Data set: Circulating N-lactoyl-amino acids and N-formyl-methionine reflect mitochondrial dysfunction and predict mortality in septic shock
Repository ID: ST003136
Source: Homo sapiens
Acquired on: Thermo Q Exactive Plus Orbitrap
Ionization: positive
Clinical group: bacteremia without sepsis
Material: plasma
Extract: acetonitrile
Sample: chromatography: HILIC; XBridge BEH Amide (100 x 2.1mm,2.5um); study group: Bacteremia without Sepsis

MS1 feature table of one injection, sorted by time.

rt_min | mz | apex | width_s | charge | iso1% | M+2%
5.53 | 518.874 | 3.3e5 | 5 | - | - | -
5.53 | 172.973 | 3.3e5 | 5 | - | - | -
5.53 | 176.882 | 3.2e5 | 15 | - | - | -
5.53 | 464.887 | 2.8e5 | 5 | - | - | -
5.53 | 854.816 | 2.8e5 | 5 | - | - | -
5.53 | 109.917 | 2.5e5 | 13 | - | - | -
5.53 | 138.933 | 2.4e5 | 14 | - | - | -
5.53 | 226.941 | 2.4e5 | 5 | - | - | -
5.53 | 265.950 | 2.3e5 | 5 | - | - | -
5.53 | 564.881 | 2.3e5 | 6 | - | - | -
5.53 | 629.805 | 2.0e5 | 10 | - | - | -
5.53 | 348.957 | 1.8e5 | 5 | - | - | -
5.53 | 138.932 | 1.8e5 | 8 | - | - | -
5.53 | 662.818 | 1.7e5 | 6 | - | - | -
5.53 | 308.887 | 1.6e5 | 5 | - | - | -
5.53 | 114.893 | 1.5e5 | 13 | - | - | -
5.53 | 662.839 | 1.4e5 | 5 | - | - | -
5.53 | 176.954 | 1.3e5 | 14 | - | - | -
5.53 | 616.850 | 1.3e5 | 5 | - | - | -
5.53 | 520.873 | 1.2e5 | 5 | - | - | -
5.53 | 456.830 | 8.9e4 | 13 | - | - | -
5.53 | 176.860 | 8.3e4 | 9 | - | - | -
5.55 | 338.002 | 6.9e5 | 5 | - | - | -
5.55 | 248.002 | 1.9e5 | 5 | - | - | -
5.55 | 79.990 | 1.8e5 | 19 | - | - | -
5.55 | 248.963 | 1.2e5 | 5 | - | - | -
5.55 | 376.018 | 1.0e5 | 5 | - | - | -
5.55 | 275.856 | 9.8e4 | 10 | - | - | -
5.55 | 94.899 | 8.9e4 | 14 | - | - | -
5.55 | 176.849 | 8.4e4 | 10 | - | - | -
5.55 | 290.892 | 8.1e4 | 9 | - | - | -
5.57 | 308.984 | 1.1e6 | 5 | - | - | -
5.57 | 246.004 | 1.0e6 | 7 | - | - | -
5.57 | 403.942 | 9.6e5 | 5 | - | - | -
5.57 | 343.981 | 6.8e5 | 6 | - | - | -
5.57 | 213.006 | 6.8e5 | 5 | - | - | -
5.57 | 307.964 | 5.1e5 | 5 | - | - | -
5.57 | 155.041 | 3.6e5 | 5 | - | - | -
5.57 | 245.944 | 3.5e5 | 5 | - | - | -
5.57 | 136.923 | 3.3e5 | 8 | - | - | -
5.57 | 136.099 | 1.8e5 | 5 | - | - | -
5.57 | 806.653 | 1.5e5 | 7 | - | - | -
5.57 | 136.953 | 1.5e5 | 12 | - | - | -
5.59 | 176.869 | 7.2e5 | 5 | - | - | -
5.59 | 203.139 | 2.5e5 | 5 | - | - | -
5.59 | 434.830 | 2.1e5 | 14 | - | - | -
5.59 | 140.918 | 1.7e5 | 19 | - | - | -
5.61 | 138.920 | 9.1e5 | 17 | - | - | -
5.61 | 412.764 | 4.8e5 | 7 | - | - | -
5.61 | 300.043 | 3.3e5 | 3 | - | - | -
5.61 | 572.741 | 2.4e5 | 6 | - | - | -
5.61 | 182.058 | 2.2e5 | 5 | - | - | -
5.61 | 414.762 | 2.1e5 | 15 | - | - | -
5.61 | 179.877 | 1.9e5 | 15 | - | - | -
5.61 | 510.741 | 1.8e5 | 5 | - | - | -
5.61 | 476.763 | 1.3e5 | 7 | - | - | -
5.61 | 438.788 | 1.2e5 | 6 | - | - | -
5.63 | 232.842 | 1.1e6 | 12 | - | - | -
5.63 | 276.832 | 9.2e5 | 9 | - | - | -
5.63 | 396.022 | 6.7e5 | 5 | - | - | -
5.63 | 376.788 | 6.4e5 | 8 | - | - | -
5.63 | 178.951 | 5.9e5 | 6 | - | - | -
5.63 | 210.122 | 4.1e5 | 5 | - | - | -
5.63 | 474.765 | 3.4e5 | 7 | - | - | -
5.63 | 476.744 | 3.3e5 | 7 | - | - | -
5.63 | 316.785 | 3.3e5 | 9 | - | - | -
5.63 | 278.830 | 2.9e5 | 11 | - | - | -
5.63 | 234.840 | 2.6e5 | 19 | - | - | -
5.63 | 378.786 | 2.4e5 | 12 | - | - | -
5.63 | 338.832 | 2.1e5 | 7 | - | - | -
5.63 | 118.061 | 2.1e5 | 5 | - | - | -
5.63 | 370.754 | 1.9e5 | 8 | - | - | -
5.63 | 205.086 | 1.9e5 | 7 | - | - | -
5.63 | 478.742 | 1.6e5 | 5 | - | - | -
5.63 | 416.742 | 1.3e5 | 6 | - | - | -
5.63 | 634.740 | 1.1e5 | 6 | - | - | -
5.63 | 452.699 | 9.6e4 | 7 | - | - | -
5.65 | 197.975 | 4.2e5 | 6 | - | - | -
5.65 | 293.954 | 2.6e5 | 5 | - | - | -
5.65 | 175.108 | 2.4e5 | 6 | - | - | -
5.65 | 176.128 | 2.3e5 | 6 | - | - | -
5.65 | 201.066 | 2.1e5 | 7 | - | - | -
5.65 | 576.700 | 1.6e5 | 6 | - | - | -
5.65 | 514.700 | 1.3e5 | 5 | - | - | -
5.67 | 74.060 | 9.2e5 | 5 | - | - | -
5.67 | 246.237 | 6.0e5 | 6 | - | - | -
5.67 | 237.181 | 5.6e5 | 4 | - | - | -
5.67 | 233.933 | 5.5e5 | 5 | - | - | -
5.67 | 111.148 | 3.8e5 | 5 | - | - | -
5.67 | 152.148 | 3.2e5 | 5 | - | - | -
5.67 | 414.744 | 2.8e5 | 6 | - | - | -
5.67 | 333.889 | 2.2e5 | 5 | - | - | -
5.67 | 676.655 | 1.8e5 | 5 | - | - | -
5.67 | 84.044 | 1.7e5 | 8 | - | - | -
5.69 | 163.110 | 1.0e6 | 6 | - | - | -
5.69 | 170.092 | 9.7e5 | 12 | 1 | 19 | -
5.69 | 160.133 | 7.0e5 | 5 | - | - | -
5.69 | 355.012 | 6.9e5 | 5 | - | - | -
5.69 | 103.039 | 3.9e5 | 5 | - | - | -
5.69 | 392.968 | 3.8e5 | 5 | - | - | -
5.69 | 124.087 | 2.0e5 | 5 | - | - | -
5.69 | 391.284 | 1.3e5 | 9 | - | - | -
5.69 | 91.054 | 6.4e4 | 9 | - | - | -
5.71 | 229.155 | 5.3e5 | 4 | - | - | -
5.71 | 118.086 | 5.0e5 | 6 | - | - | -
5.71 | 83.060 | 4.7e5 | 4 | - | - | -
5.71 | 118.123 | 1.5e5 | 5 | - | - | -
5.73 | 137.984 | 1.0e6 | 5 | - | - | -
5.73 | 76.039 | 8.4e5 | 5 | - | - | -
5.73 | 122.964 | 8.1e5 | 7 | - | - | -
5.73 | 274.910 | 7.9e5 | 5 | - | - | -
5.73 | 125.021 | 7.5e5 | 7 | - | - | -
5.73 | 185.098 | 6.7e5 | 7 | - | - | -
5.73 | 156.042 | 4.6e5 | 14 | - | - | -
5.75 | 636.946 | 9.4e5 | 6 | - | - | -
5.75 | 389.973 | 8.6e5 | 7 | - | - | -
5.75 | 328.035 | 6.8e5 | 6 | - | - | -
5.75 | 134.019 | 6.8e5 | 6 | - | - | -
5.75 | 301.990 | 6.8e5 | 5 | - | - | -
5.75 | 471.976 | 6.5e5 | 5 | - | - | -
5.75 | 142.045 | 5.6e5 | 7 | - | - | -
5.75 | 165.100 | 5.3e5 | 5 | - | - | -
5.75 | 104.985 | 5.1e5 | 11 | - | - | -
5.75 | 291.128 | 5.1e5 | 7 | - | - | -
5.75 | 282.071 | 4.6e5 | 6 | - | - | -
5.75 | 348.100 | 3.3e5 | 8 | - | - | -
5.75 | 86.096 | 3.0e5 | 5 | - | - | -
5.77 | 612.021 | 9.7e5 | 5 | - | - | -
5.77 | 555.987 | 8.1e5 | 6 | - | - | -
5.77 | 534.975 | 8.0e5 | 8 | - | - | -
5.77 | 637.988 | 7.8e5 | 5 | - | - | -
5.77 | 718.948 | 7.2e5 | 7 | - | - | -
5.77 | 473.983 | 7.0e5 | 5 | - | - | -
5.77 | 553.980 | 5.8e5 | 5 | - | - | -
5.77 | 505.955 | 5.3e5 | 6 | - | - | -
5.77 | 534.494 | 5.3e5 | 5 | - | - | -
5.77 | 535.497 | 5.1e5 | 5 | - | - | -
5.77 | 635.982 | 4.9e5 | 6 | - | - | -
5.77 | 800.951 | 4.8e5 | 8 | - | - | -
5.77 | 439.160 | 3.1e5 | 6 | - | - | -
5.79 | 694.987 | 1.1e6 | 8 | - | - | -
5.79 | 616.977 | 9.2e5 | 6 | - | - | -
5.79 | 657.980 | 7.2e5 | 5 | - | - | -
5.79 | 696.031 | 7.1e5 | 5 | - | - | -
5.79 | 776.990 | 6.9e5 | 8 | - | - | -
5.79 | 720.517 | 5.9e5 | 14 | - | - | -
5.79 | 989.985 | 5.8e5 | 11 | - | - | -
5.79 | 855.502 | 5.7e5 | 11 | - | - | -
5.79 | 628.959 | 5.4e5 | 8 | - | - | -
5.79 | 669.960 | 5.0e5 | 9 | - | - | -
5.79 | 301.035 | 5.0e5 | 14 | - | - | -
5.79 | 698.981 | 4.9e5 | 9 | - | - | -
5.79 | 84.556 | 4.7e5 | 7 | - | - | -
5.79 | 874.968 | 4.4e5 | 8 | - | - | -
5.79 | 882.954 | 3.6e5 | 6 | - | - | -
5.79 | 739.982 | 3.4e5 | 7 | - | - | -
5.79 | 843.521 | 2.9e5 | 5 | - | - | -
5.79 | 558.937 | 2.9e5 | 7 | - | - | -
5.79 | 797.961 | 2.6e5 | 16 | - | - | -
5.79 | 693.921 | 2.6e5 | 14 | - | - | -
5.79 | 600.018 | 2.5e5 | 7 | - | - | -
5.79 | 598.991 | 2.3e5 | 20 | - | - | -
5.80 | 907.983 | 1.1e6 | 13 | 1 | 33 | -
5.80 | 546.955 | 1.1e6 | 7 | - | - | -
5.80 | 896.002 | 1.0e6 | 8 | - | - | -
5.80 | 228.022 | 9.9e5 | 32 | - | - | -
5.80 | 638.012 | 9.9e5 | 10 | 2 | 40 | -
5.80 | 87.977 | 9.3e5 | 33 | - | - | -
5.80 | 75.444 | 9.3e5 | 13 | - | - | -
5.80 | 744.478 | 9.1e5 | 13 | - | - | -
5.80 | 691.496 | 9.1e5 | 14 | 2 | 44 | -
5.80 | 418.989 | 8.8e5 | 17 | - | - | -
5.80 | 867.482 | 8.2e5 | 11 | - | - | -
5.80 | 802.020 | 7.6e5 | 11 | 2 | 54 | -
5.80 | 792.964 | 6.8e5 | 6 | - | - | -
5.80 | 486.489 | 5.8e5 | 17 | - | - | -
5.80 | 679.515 | 5.6e5 | 6 | - | - | -
5.80 | 500.992 | 5.5e5 | 18 | - | - | -
5.80 | 681.941 | 5.4e5 | 11 | - | - | -
5.80 | 761.519 | 5.3e5 | 3 | - | - | -
5.80 | 622.976 | 5.3e5 | 10 | - | - | -
5.80 | 751.962 | 5.0e5 | 11 | - | - | -
5.80 | 517.990 | 4.5e5 | 31 | - | - | -
5.80 | 704.980 | 4.4e5 | 7 | - | - | -
5.80 | 599.937 | 4.1e5 | 10 | - | - | -
5.80 | 833.966 | 3.7e5 | 5 | - | - | -
5.80 | 87.218 | 3.5e5 | 8 | - | - | -
5.80 | 786.984 | 3.1e5 | 15 | - | - | -
5.80 | 244.954 | 3.0e5 | 31 | - | - | -
5.80 | 956.969 | 2.9e5 | 7 | - | - | -
5.80 | 93.667 | 2.8e5 | 13 | - | - | -
5.80 | 87.749 | 2.4e5 | 31 | - | - | -
5.80 | 547.457 | 2.4e5 | 8 | - | - | -
5.82 | 662.475 | 1.0e6 | 18 | - | - | -
5.82 | 919.964 | 9.8e5 | 18 | - | - | -
5.82 | 732.498 | 8.9e5 | 14 | 2 | 46 | -
5.82 | 937.004 | 7.8e5 | 7 | 2 | 56 | -
5.82 | 960.964 | 7.3e5 | 14 | - | - | -
5.82 | 90.977 | 7.1e5 | 33 | - | - | -
5.82 | 949.484 | 4.5e5 | 14 | 2 | 138 | -
5.82 | 780.983 | 3.4e5 | 8 | - | - | -
5.82 | 253.974 | 2.1e5 | 6 | - | - | -
5.84 | 878.961 | 1.1e6 | 9 | - | - | -
5.84 | 773.500 | 7.9e5 | 8 | - | - | -
5.84 | 268.975 | 7.5e5 | 31 | - | - | -
5.84 | 432.974 | 7.4e5 | 20 | - | - | -
5.84 | 336.986 | 6.8e5 | 33 | - | - | -
5.84 | 978.004 | 6.4e5 | 5 | - | - | -
5.84 | 514.968 | 4.3e5 | 8 | - | - | -
5.84 | 879.462 | 4.3e5 | 16 | - | - | -
5.84 | 251.983 | 4.0e5 | 20 | - | - | -
5.84 | 105.001 | 3.6e5 | 28 | - | - | -
5.84 | 838.962 | 3.3e5 | 28 | - | - | -
5.84 | 474.000 | 2.9e5 | 28 | - | - | -
5.84 | 824.970 | 2.8e5 | 26 | - | - | -
5.84 | 108.249 | 2.0e5 | 14 | - | - | -
5.86 | 128.950 | 9.0e5 | 6 | - | - | -
5.86 | 350.984 | 8.7e5 | 17 | - | - | -
5.86 | 251.137 | 6.6e5 | 6 | - | - | -
5.86 | 845.025 | 6.0e5 | 13 | - | - | -
5.86 | 932.445 | 4.6e5 | 10 | - | - | -
5.86 | 186.981 | 4.5e5 | 16 | - | - | -
5.86 | 354.009 | 3.1e5 | 16 | - | - | -
5.86 | 576.478 | 2.7e5 | 8 | - | - | -
5.86 | 457.467 | 2.6e5 | 8 | - | - | -
5.88 | 105.004 | 6.8e5 | 8 | - | - | -
5.88 | 371.020 | 6.1e5 | 6 | - | - | -
5.88 | 432.981 | 5.8e5 | 14 | - | - | -
5.88 | 104.981 | 5.0e5 | 25 | - | - | -
5.88 | 187.024 | 3.1e5 | 18 | - | - | -
5.88 | 816.020 | 2.9e5 | 6 | - | - | -
5.88 | 556.008 | 2.5e5 | 9 | - | - | -
5.90 | 441.094 | 1.1e6 | 5 | - | - | -
5.90 | 581.993 | 1.0e6 | 6 | 1 | 40 | -
5.90 | 207.014 | 1.0e6 | 7 | - | - | -
5.90 | 529.011 | 9.8e5 | 5 | - | - | -
5.90 | 789.022 | 9.1e5 | 5 | - | - | -
5.90 | 605.100 | 8.5e5 | 5 | - | - | -
5.90 | 523.097 | 8.4e5 | 5 | - | - | -
5.90 | 847.065 | 7.9e5 | 6 | - | - | -
5.90 | 540.991 | 7.4e5 | 6 | - | - | -
5.90 | 377.028 | 7.1e5 | 6 | - | - | -
5.90 | 652.015 | 6.9e5 | 6 | - | - | -
5.90 | 663.995 | 6.7e5 | 7 | 1 | 40 | -
5.90 | 593.973 | 6.6e5 | 5 | - | - | -
5.90 | 871.026 | 6.5e5 | 5 | - | - | -
5.90 | 622.996 | 6.0e5 | 7 | - | - | -
5.90 | 459.031 | 5.7e5 | 6 | - | - | -
5.90 | 499.989 | 5.4e5 | 5 | - | - | -
5.90 | 734.018 | 5.3e5 | 5 | - | - | -
5.90 | 511.971 | 5.3e5 | 5 | - | - | -
5.90 | 634.975 | 5.2e5 | 5 | - | - | -
5.90 | 929.067 | 5.0e5 | 6 | - | - | -
5.90 | 675.976 | 3.8e5 | 6 | - | - | -
5.90 | 603.034 | 3.4e5 | 5 | - | - | -
5.90 | 523.951 | 2.9e5 | 8 | - | - | -
5.92 | 253.015 | 6.5e5 | 6 | - | - | -
5.92 | 400.990 | 4.2e5 | 5 | - | - | -
5.92 | 104.983 | 3.4e5 | 25 | - | - | -
5.92 | 693.518 | 3.0e5 | 6 | - | - | -
5.92 | 921.984 | 2.6e5 | 6 | - | - | -
5.92 | 856.002 | 2.6e5 | 11 | - | - | -
5.92 | 391.997 | 2.1e5 | 17 | - | - | -
5.92 | 313.143 | 1.9e5 | 17 | - | - | -
5.92 | 524.953 | 1.7e5 | 8 | - | - | -
5.94 | 785.479 | 1.0e6 | 7 | - | - | -
5.94 | 703.476 | 9.3e5 | 20 | - | - | -
5.94 | 128.949 | 8.3e5 | 18 | - | - | -
5.94 | 364.047 | 7.6e5 | 8 | - | - | -
5.94 | 282.044 | 6.7e5 | 11 | - | - | -
5.94 | 610.055 | 4.4e5 | 7 | - | - | -
5.94 | 528.053 | 3.8e5 | 8 | - | - | -
5.94 | 110.071 | 3.8e5 | 9 | - | - | -
5.94 | 446.050 | 3.6e5 | 10 | - | - | -
5.94 | 212.972 | 3.3e5 | 31 | - | - | -
5.94 | 186.966 | 2.5e5 | 23 | - | - | -
5.94 | 745.623 | 2.4e5 | 32 | - | - | -
5.94 | 105.581 | 2.0e5 | 17 | - | - | -
5.94 | 104.408 | 1.9e5 | 29 | - | - | -
5.94 | 268.847 | 1.8e5 | 7 | - | - | -
5.96 | 232.017 | 8.6e5 | 6 | - | - | -
5.96 | 481.036 | 7.6e5 | 7 | - | - | -
5.96 | 478.026 | 5.8e5 | 6 | - | - | -
5.96 | 337.981 | 5.5e5 | 7 | - | - | -
5.96 | 560.029 | 4.5e5 | 6 | - | - | -
5.96 | 587.000 | 3.8e5 | 5 | - | - | -
5.96 | 642.032 | 2.8e5 | 6 | - | - | -
5.96 | 128.962 | 2.5e5 | 10 | - | - | -
5.98 | 399.033 | 9.5e5 | 7 | - | - | -
5.98 | 340.991 | 7.4e5 | 6 | - | - | -
5.98 | 257.009 | 6.3e5 | 6 | - | - | -
5.98 | 396.023 | 6.1e5 | 6 | - | - | -
5.98 | 106.050 | 6.1e5 | 6 | - | - | -
5.98 | 563.039 | 5.7e5 | 6 | - | - | -
5.98 | 645.042 | 4.7e5 | 5 | - | - | -
5.98 | 419.984 | 4.0e5 | 5 | - | - | -
5.98 | 434.984 | 3.4e5 | 30 | - | - | -
6.00 | 155.043 | 9.4e5 | 8 | - | - | -
6.00 | 186.984 | 7.9e5 | 11 | - | - | -
6.00 | 105.029 | 7.3e5 | 16 | - | - | -
6.00 | 422.994 | 5.3e5 | 8 | - | - | -
6.00 | 281.009 | 3.5e5 | 6 | - | - | -
6.00 | 903.424 | 3.4e5 | 20 | - | - | -
6.00 | 129.003 | 2.4e5 | 25 | - | - | -
6.00 | 175.006 | 2.4e5 | 5 | - | - | -
6.02 | 259.028 | 1.1e6 | 6 | - | - | -
6.02 | 133.061 | 1.0e6 | 7 | - | - | -
6.02 | 362.095 | 9.9e5 | 5 | - | - | -
6.02 | 820.920 | 9.5e5 | 15 | - | - | -
6.02 | 296.066 | 5.4e5 | 5 | - | - | -
6.02 | 269.148 | 4.5e5 | 14 | - | - | -
6.02 | 505.037 | 3.9e5 | 6 | - | - | -
6.02 | 187.082 | 3.7e5 | 21 | - | - | -
6.02 | 423.034 | 3.6e5 | 7 | - | - | -
6.02 | 587.039 | 3.6e5 | 6 | - | - | -
6.02 | 78.106 | 2.8e5 | 7 | - | - | -
6.02 | 944.425 | 2.7e5 | 15 | - | - | -
6.02 | 199.007 | 2.5e5 | 6 | - | - | -
6.02 | 446.995 | 2.4e5 | 5 | - | - | -
6.02 | 105.065 | 2.3e5 | 25 | - | - | -
6.03 | 283.028 | 9.4e5 | 5 | - | - | -
6.03 | 902.923 | 6.9e5 | 18 | - | - | -
6.03 | 365.031 | 5.8e5 | 5 | - | - | -
6.03 | 627.892 | 5.5e5 | 11 | - | - | -
6.03 | 378.921 | 4.1e5 | 23 | - | - | -
6.03 | 633.955 | 4.0e5 | 18 | - | - | -
6.03 | 239.014 | 4.0e5 | 5 | - | - | -
6.03 | 278.944 | 2.8e5 | 31 | - | - | -
6.03 | 926.884 | 2.8e5 | 17 | - | - | -
6.05 | 615.912 | 1.1e6 | 13 | - | - | -
6.05 | 698.417 | 3.0e5 | 18 | - | - | -
6.07 | 104.998 | 1.1e6 | 15 | - | - | -
6.07 | 545.889 | 5.4e5 | 14 | - | - | -
6.07 | 128.960 | 4.8e5 | 33 | - | - | -
6.07 | 563.431 | 4.3e5 | 17 | - | - | -
6.07 | 541.951 | 2.8e5 | 30 | - | - | -
6.07 | 692.854 | 2.7e5 | 8 | - | - | -
6.09 | 296.009 | 1.0e6 | 5 | - | - | -
6.09 | 914.904 | 6.5e5 | 20 | - | - | -
6.09 | 253.999 | 6.1e5 | 7 | - | - | -
6.09 | 176.103 | 5.7e5 | 6 | - | - | -
6.09 | 378.012 | 5.3e5 | 5 | - | - | -
6.09 | 844.881 | 4.3e5 | 11 | - | - | -
6.09 | 721.876 | 3.6e5 | 8 | - | - | -
6.09 | 803.879 | 3.5e5 | 11 | - | - | -
6.09 | 762.878 | 2.8e5 | 16 | - | - | -
6.09 | 548.079 | 2.6e5 | 5 | - | - | -
6.09 | 639.873 | 2.5e5 | 10 | - | - | -
6.11 | 832.900 | 1.1e6 | 21 | 1 | 23 | -
6.11 | 492.908 | 1.0e6 | 14 | - | - | -
6.11 | 302.070 | 9.7e5 | 5 | - | - | -
6.11 | 384.073 | 8.0e5 | 5 | - | - | -
6.11 | 294.939 | 6.3e5 | 28 | - | - | -
6.11 | 105.004 | 5.7e5 | 11 | - | - | -
6.11 | 624.930 | 5.5e5 | 21 | - | - | -
6.11 | 542.927 | 5.3e5 | 23 | - | - | -
6.11 | 318.900 | 5.0e5 | 8 | - | - | -
6.11 | 481.916 | 4.8e5 | 13 | - | - | -
6.11 | 463.886 | 4.8e5 | 7 | - | - | -
6.11 | 170.092 | 4.1e5 | 6 | - | - | -
6.11 | 400.903 | 3.5e5 | 14 | - | - | -
6.11 | 214.056 | 3.2e5 | 5 | - | - | -
6.11 | 466.076 | 3.2e5 | 5 | - | - | -
6.11 | 730.893 | 2.9e5 | 8 | - | - | -
6.11 | 815.860 | 2.4e5 | 13 | - | - | -
6.11 | 812.896 | 2.0e5 | 10 | - | - | -
6.11 | 493.409 | 1.7e5 | 6 | - | - | -
6.13 | 574.911 | 1.1e6 | 13 | - | - | -
6.13 | 668.894 | 1.1e6 | 18 | - | - | -
6.13 | 738.917 | 1.0e6 | 18 | 2 | 45 | -
6.13 | 438.916 | 9.8e5 | 20 | - | - | -
6.13 | 586.891 | 9.4e5 | 18 | - | - | -
6.13 | 504.888 | 9.0e5 | 13 | - | - | -
6.13 | 520.920 | 8.4e5 | 18 | - | - | -
6.13 | 460.924 | 7.7e5 | 18 | - | - | -
6.13 | 264.119 | 7.6e5 | 5 | - | - | -
6.13 | 602.922 | 6.7e5 | 22 | - | - | -
6.13 | 439.926 | 6.7e5 | 17 | - | - | -
6.13 | 182.115 | 6.3e5 | 5 | - | - | -
6.13 | 873.901 | 6.3e5 | 20 | - | - | -
6.13 | 791.899 | 6.3e5 | 14 | - | - | -
6.13 | 728.914 | 5.9e5 | 17 | - | - | -
6.13 | 885.881 | 4.9e5 | 11 | - | - | -
6.13 | 482.906 | 4.7e5 | 21 | - | - | -
6.13 | 680.874 | 3.8e5 | 15 | - | - | -
6.13 | 75.444 | 3.8e5 | 6 | - | - | -
6.13 | 657.415 | 3.7e5 | 15 | - | - | -
6.13 | 520.945 | 3.3e5 | 21 | - | - | -
6.13 | 616.414 | 3.3e5 | 18 | - | - | -
6.13 | 469.936 | 2.9e5 | 15 | - | - | -
6.13 | 557.870 | 2.8e5 | 8 | - | - | -
6.13 | 938.864 | 2.3e5 | 14 | - | - | -
6.13 | 575.412 | 2.3e5 | 16 | - | - | -
6.13 | 952.940 | 2.2e5 | 10 | - | - | -
6.13 | 892.920 | 2.1e5 | 14 | - | - | -
6.13 | 186.977 | 2.0e5 | 6 | - | - | -
6.13 | 269.035 | 1.8e5 | 8 | - | - | -
6.15 | 551.451 | 8.3e5 | 21 | - | - | -
6.15 | 104.956 | 7.8e5 | 15 | - | - | -
6.15 | 646.912 | 5.9e5 | 22 | - | - | -
